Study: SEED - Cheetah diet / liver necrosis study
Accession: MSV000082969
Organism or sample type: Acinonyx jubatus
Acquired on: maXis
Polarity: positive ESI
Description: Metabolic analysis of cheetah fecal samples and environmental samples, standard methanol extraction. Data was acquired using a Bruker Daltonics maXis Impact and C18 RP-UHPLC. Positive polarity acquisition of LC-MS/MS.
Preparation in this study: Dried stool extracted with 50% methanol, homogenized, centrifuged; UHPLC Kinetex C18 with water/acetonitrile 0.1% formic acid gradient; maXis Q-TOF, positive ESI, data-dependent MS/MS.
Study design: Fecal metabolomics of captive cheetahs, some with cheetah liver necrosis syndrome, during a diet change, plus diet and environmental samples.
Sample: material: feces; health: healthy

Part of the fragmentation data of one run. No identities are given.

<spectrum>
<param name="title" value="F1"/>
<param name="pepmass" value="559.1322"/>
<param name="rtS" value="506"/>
<moz>559.130 357.067 301.058 287.011 223.065 358.071 356.071 355.071 283.052 268.995 225.054 300.066 286.012 299.068 285.008 227.041 224.062 226.053</moz>
<y>100 12 9 9 7 7 6 6 5 5 5 5 4 4 4 4 3 2</y>
</spectrum>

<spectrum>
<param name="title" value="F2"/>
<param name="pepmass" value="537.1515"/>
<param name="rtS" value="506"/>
<moz>355.070 223.064 285.009 356.070 267.001 225.044 299.064 281.049 357.067 224.068 300.063 256.265 73.049 371.099 286.008 283.048 268.002 307.103</moz>
<y>100 48 46 31 30 28 24 18 17 16 15 14 14 13 12 10 9 9</y>
</spectrum>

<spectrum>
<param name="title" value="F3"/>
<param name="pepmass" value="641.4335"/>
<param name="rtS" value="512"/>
<moz>641.434 311.302 391.306 312.295 313.197 283.263</moz>
<y>100 10 7 6 6 5</y>
</spectrum>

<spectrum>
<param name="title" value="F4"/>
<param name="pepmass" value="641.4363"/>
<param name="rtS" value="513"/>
<moz>641.435 283.266 505.343 117.089 171.016 389.246 391.293 282.823</moz>
<y>100 6 6 4 4 4 3 3</y>
</spectrum>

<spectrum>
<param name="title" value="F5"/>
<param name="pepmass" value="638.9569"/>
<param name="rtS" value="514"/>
<moz>117.092 283.260 284.269 311.295</moz>
<y>100 82 72 64</y>
</spectrum>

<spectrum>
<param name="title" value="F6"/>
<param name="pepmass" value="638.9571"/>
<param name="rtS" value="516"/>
<moz>157.123 283.265 311.299 331.208</moz>
<y>100 91 83 63</y>
</spectrum>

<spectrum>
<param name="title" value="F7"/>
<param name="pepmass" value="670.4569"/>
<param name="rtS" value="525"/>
<moz>670.457 311.300 447.306</moz>
<y>100 8 6</y>
</spectrum>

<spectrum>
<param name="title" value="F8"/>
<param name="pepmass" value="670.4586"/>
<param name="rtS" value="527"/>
<moz>670.457 311.294 389.254 312.299 283.262</moz>
<y>100 9 7 7 5</y>
</spectrum>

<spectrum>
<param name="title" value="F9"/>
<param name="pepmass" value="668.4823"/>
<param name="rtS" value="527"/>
<moz>311.295 666.638</moz>
<y>100 32</y>
</spectrum>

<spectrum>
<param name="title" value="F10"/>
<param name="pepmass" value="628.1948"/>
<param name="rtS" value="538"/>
<moz>355.070 299.062 223.064 356.073 285.009 225.044 359.029 357.068 371.102 281.052 266.999 341.020 224.064 300.067 73.048 360.028 429.090 286.014</moz>
<y>100 53 49 35 30 25 24 18 18 18 14 12 11 10 10 10 10 8</y>
</spectrum>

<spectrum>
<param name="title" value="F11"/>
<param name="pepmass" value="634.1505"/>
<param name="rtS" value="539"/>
<moz>634.151 358.072 225.059 356.066 357.069 373.102 359.066 343.018 282.054 355.072 283.047 224.064 361.032 300.061 269.002 344.022 227.048 281.056</moz>
<y>100 11 10 9 8 6 5 5 5 5 5 5 5 5 5 4 4 4</y>
</spectrum>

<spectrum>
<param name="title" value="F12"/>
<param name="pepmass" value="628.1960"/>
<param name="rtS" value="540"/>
<moz>355.071 223.064 299.062 356.073 285.011 225.045 357.068 281.054 359.027 371.104 266.999 429.090 300.062 73.048 373.094 341.019 224.064 361.026</moz>
<y>100 54 48 40 38 25 23 22 20 19 16 11 10 9 9 9 9 8</y>
</spectrum>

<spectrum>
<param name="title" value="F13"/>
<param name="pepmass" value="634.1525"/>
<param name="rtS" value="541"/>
<moz>634.152 358.074 357.074 359.066 225.060 356.070 224.064 311.293 355.071 288.013 283.261 287.012 268.002 227.037 268.999 373.095</moz>
<y>100 15 12 10 10 9 7 6 6 5 5 5 5 4 4 4</y>
</spectrum>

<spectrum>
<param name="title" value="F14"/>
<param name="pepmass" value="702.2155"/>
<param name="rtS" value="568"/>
<moz>355.071 359.029 223.064 299.064 356.073 371.099 285.010 429.091 225.045 357.067 341.019 267.001 360.028 281.055 361.026 224.065 73.047 430.092</moz>
<y>100 42 41 40 27 25 22 20 18 16 16 15 15 15 14 9 9 9</y>
</spectrum>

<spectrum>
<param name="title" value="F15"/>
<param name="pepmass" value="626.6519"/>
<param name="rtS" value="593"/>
<moz>623.033 624.036 541.012 625.037 542.011 476.997 622.030 477.990 559.019 540.008 332.959 479.994 190.902 352.958 395.971 331.958 457.988 393.964</moz>
<y>100 76 14 11 8 6 5 5 4 4 4 3 3 3 3 2 2 2</y>
</spectrum>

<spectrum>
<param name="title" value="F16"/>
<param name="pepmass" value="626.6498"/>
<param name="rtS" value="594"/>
<moz>623.033 624.033 541.011 625.037 559.023 477.997 542.011 394.974 478.989 415.976 456.984 476.993 413.980 560.025 190.900 414.976 479.985 393.971</moz>
<y>100 65 16 13 8 5 5 5 5 4 4 4 4 3 3 3 3 3</y>
</spectrum>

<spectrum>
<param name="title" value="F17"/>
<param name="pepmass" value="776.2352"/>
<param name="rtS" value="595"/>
<moz>355.070 299.064 356.071 359.028 223.064 371.103 281.052 429.087 357.072 225.044 285.010 341.019 360.028 372.103 430.090 445.121 373.098 297.082</moz>
<y>100 43 35 34 32 26 24 20 16 14 13 12 11 10 10 9 9 9</y>
</spectrum>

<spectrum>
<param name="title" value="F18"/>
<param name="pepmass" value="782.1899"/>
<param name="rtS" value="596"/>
<moz>782.191 357.069 358.066 73.048 356.070 223.064 373.097 300.064 355.072 372.106 359.030 374.105 430.086 299.062 281.052 287.007 301.060 359.067</moz>
<y>100 20 9 9 7 7 7 7 7 6 6 6 6 6 5 5 4 4</y>
</spectrum>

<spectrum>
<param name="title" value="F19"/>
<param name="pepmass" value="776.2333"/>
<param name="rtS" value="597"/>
<moz>355.070 299.064 359.030 223.064 356.069 371.103 281.051 429.089 285.010 341.018 357.069 225.045 360.029 445.118 361.028 430.093 149.045 372.100</moz>
<y>100 48 38 33 33 29 25 24 21 19 17 16 13 12 11 10 10 10</y>
</spectrum>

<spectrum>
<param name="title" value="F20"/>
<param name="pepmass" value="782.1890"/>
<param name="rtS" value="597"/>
<moz>782.189 355.068 356.074 357.066 358.072 299.064 361.026 267.001 225.051 140.069 360.022 285.015 223.071 281.049 301.055 224.069 371.099 283.049</moz>
<y>100 18 17 16 12 11 9 8 6 6 6 5 5 5 5 5 5 5</y>
</spectrum>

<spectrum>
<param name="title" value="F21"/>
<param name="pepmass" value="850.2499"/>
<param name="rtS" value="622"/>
<moz>355.069 371.101 359.029 357.068 299.062 356.073 223.063 285.008 429.091 281.052 445.122 300.063 341.018 372.100 373.102 297.084 190.903 430.090</moz>
<y>100 66 49 41 40 37 33 22 21 19 16 15 15 13 13 12 12 12</y>
</spectrum>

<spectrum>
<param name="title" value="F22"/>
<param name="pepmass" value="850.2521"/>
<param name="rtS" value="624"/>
<moz>355.071 356.072 371.101 299.062 359.029 429.089 357.068 223.064 341.017 285.011 281.053 300.063 372.100 445.119 430.088 360.029 149.045 373.095</moz>
<y>100 34 31 28 25 23 18 16 16 16 12 12 10 10 9 8 7 7</y>
</spectrum>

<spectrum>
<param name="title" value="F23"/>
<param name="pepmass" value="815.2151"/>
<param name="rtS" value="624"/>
<moz>355.071 239.096 299.062 285.009 281.051 356.068 221.086 359.033 149.045 357.067 300.059 147.067 415.037 267.001 360.033 326.963 341.011 225.042</moz>
<y>100 52 42 38 32 30 29 26 25 20 14 13 12 11 9 9 9 9</y>
</spectrum>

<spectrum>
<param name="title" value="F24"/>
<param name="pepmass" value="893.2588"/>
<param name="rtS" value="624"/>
<moz>355.070 356.069 299.061 371.100 359.028 223.063 429.088 281.052 357.067 430.086 301.061 239.095 372.103 431.083 285.011 358.074 225.044 341.018</moz>
<y>100 39 31 30 30 22 21 19 18 14 14 13 12 12 11 10 10 10</y>
</spectrum>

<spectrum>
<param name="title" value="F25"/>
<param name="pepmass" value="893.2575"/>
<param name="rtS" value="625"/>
<moz>355.069 371.102 356.072 429.091 359.031 167.058 357.065 281.053 299.062 415.038 430.087 239.092 361.023 341.018 223.064 147.065 373.087 285.006</moz>
<y>100 29 25 21 20 19 17 16 15 15 13 13 11 10 10 10 10 9</y>
</spectrum>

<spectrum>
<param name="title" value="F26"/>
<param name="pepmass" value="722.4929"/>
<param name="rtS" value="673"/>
<moz>551.330 607.391 495.267 685.437 663.454 608.392 664.458 552.333 496.273 686.439 439.207 609.401 665.458 440.210 553.336 497.269</moz>
<y>100 94 82 63 59 37 36 31 28 16 15 8 7 5 5 4</y>
</spectrum>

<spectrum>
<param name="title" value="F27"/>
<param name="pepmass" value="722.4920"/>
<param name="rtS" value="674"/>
<moz>551.328 607.392 495.267 685.436 663.454 608.393 552.332 496.269 664.455 686.438 439.204 553.335 665.464 497.272 609.401 440.207</moz>
<y>100 90 84 66 63 38 37 31 25 19 17 9 7 4 4 4</y>
</spectrum>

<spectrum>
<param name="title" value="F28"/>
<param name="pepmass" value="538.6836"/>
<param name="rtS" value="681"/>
<moz>282.281 283.283 281.298 381.802 336.803 299.304 363.792 453.787 225.042 318.795 408.790 319.791 426.805 355.068 285.011 357.071 223.063 489.802</moz>
<y>100 24 20 17 16 15 14 12 12 10 9 7 7 7 7 7 6 6</y>
</spectrum>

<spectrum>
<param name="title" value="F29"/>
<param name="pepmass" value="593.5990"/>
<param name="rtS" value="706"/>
<moz>310.311 327.340 311.313 309.329 328.341 593.602 591.393</moz>
<y>100 31 21 14 6 4 4</y>
</spectrum>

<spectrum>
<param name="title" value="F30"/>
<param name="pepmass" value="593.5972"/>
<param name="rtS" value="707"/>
<moz>310.312 311.314 327.337 309.329 593.598 328.344 312.317 90.978 282.275 237.116</moz>
<y>100 35 28 24 9 6 3 3 3 3</y>
</spectrum>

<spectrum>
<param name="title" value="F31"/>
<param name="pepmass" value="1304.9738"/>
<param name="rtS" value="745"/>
<moz>701.961 703.955 683.946 1304.972 711.957 702.969 704.970 622.017 685.956 713.967</moz>
<y>100 54 23 23 22 12 9 9 8 5</y>
</spectrum>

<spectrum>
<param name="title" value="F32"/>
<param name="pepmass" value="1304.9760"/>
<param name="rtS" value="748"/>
<moz>701.961 703.958 711.964 683.952 1304.980 702.972 685.945 704.959 622.027 713.958 712.957</moz>
<y>100 41 23 18 15 13 10 8 7 7 5</y>
</spectrum>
